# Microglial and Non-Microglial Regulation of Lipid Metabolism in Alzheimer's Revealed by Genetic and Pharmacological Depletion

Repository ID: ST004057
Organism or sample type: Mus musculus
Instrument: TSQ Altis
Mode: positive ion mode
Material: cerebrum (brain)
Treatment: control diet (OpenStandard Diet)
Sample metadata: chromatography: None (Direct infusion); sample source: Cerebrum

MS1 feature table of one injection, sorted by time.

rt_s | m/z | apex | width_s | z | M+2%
4 | 973.1 | 2.6e5 | 36 | - | -
4 | 676.1 | 2.1e5 | 6 | - | -
7 | 577.6 | 2.5e5 | 11 | - | -
7 | 726.9 | 2.3e5 | 8 | - | -
8 | 936.3 | 2.6e5 | 12 | - | -
8 | 987.7 | 2.6e5 | 9 | - | -
8 | 691.7 | 2.4e5 | 16 | - | -
8 | 523.8 | 2.3e5 | 12 | - | -
8 | 540.7 | 2.2e5 | 8 | - | -
10 | 928.1 | 2.6e5 | 13 | - | -
10 | 980.8 | 2.5e5 | 21 | - | -
10 | 591.8 | 2.3e5 | 14 | - | -
10 | 903.9 | 2.2e5 | 13 | - | -
11 | 699.1 | 2.4e5 | 14 | - | -
11 | 690.8 | 2.0e5 | 18 | - | -
11 | 521.0 | 1.9e5 | 9 | - | -
11 | 620.6 | 1.9e5 | 9 | - | -
12 | 967.5 | 2.6e5 | 7 | - | -
12 | 675.7 | 2.6e5 | 10 | - | -
12 | 890.3 | 2.5e5 | 14 | - | -
12 | 931.2 | 2.5e5 | 19 | - | -
13 | 671.6 | 2.5e5 | 8 | - | -
14 | 603.0 | 2.5e5 | 18 | - | -
14 | 544.6 | 2.4e5 | 8 | - | -
14 | 581.0 | 2.2e5 | 9 | - | -
15 | 980.5 | 2.5e5 | 36 | - | -
15 | 911.2 | 2.3e5 | 12 | - | -
15 | 597.9 | 2.1e5 | 15 | - | -
15 | 684.3 | 1.9e5 | 29 | - | -
16 | 939.3 | 2.6e5 | 14 | - | -
16 | 877.8 | 2.6e5 | 13 | - | -
16 | 630.0 | 2.5e5 | 13 | - | -
16 | 907.9 | 2.5e5 | 8 | - | -
16 | 923.9 | 2.2e5 | 9 | - | -
16 | 537.0 | 2.1e5 | 9 | - | -
16 | 630.8 | 2.1e5 | 11 | - | -
18 | 906.9 | 2.6e5 | 12 | - | -
18 | 615.9 | 2.6e5 | 18 | - | -
18 | 564.1 | 1.6e5 | 22 | - | -
19 | 592.9 | 2.3e5 | 6 | - | -
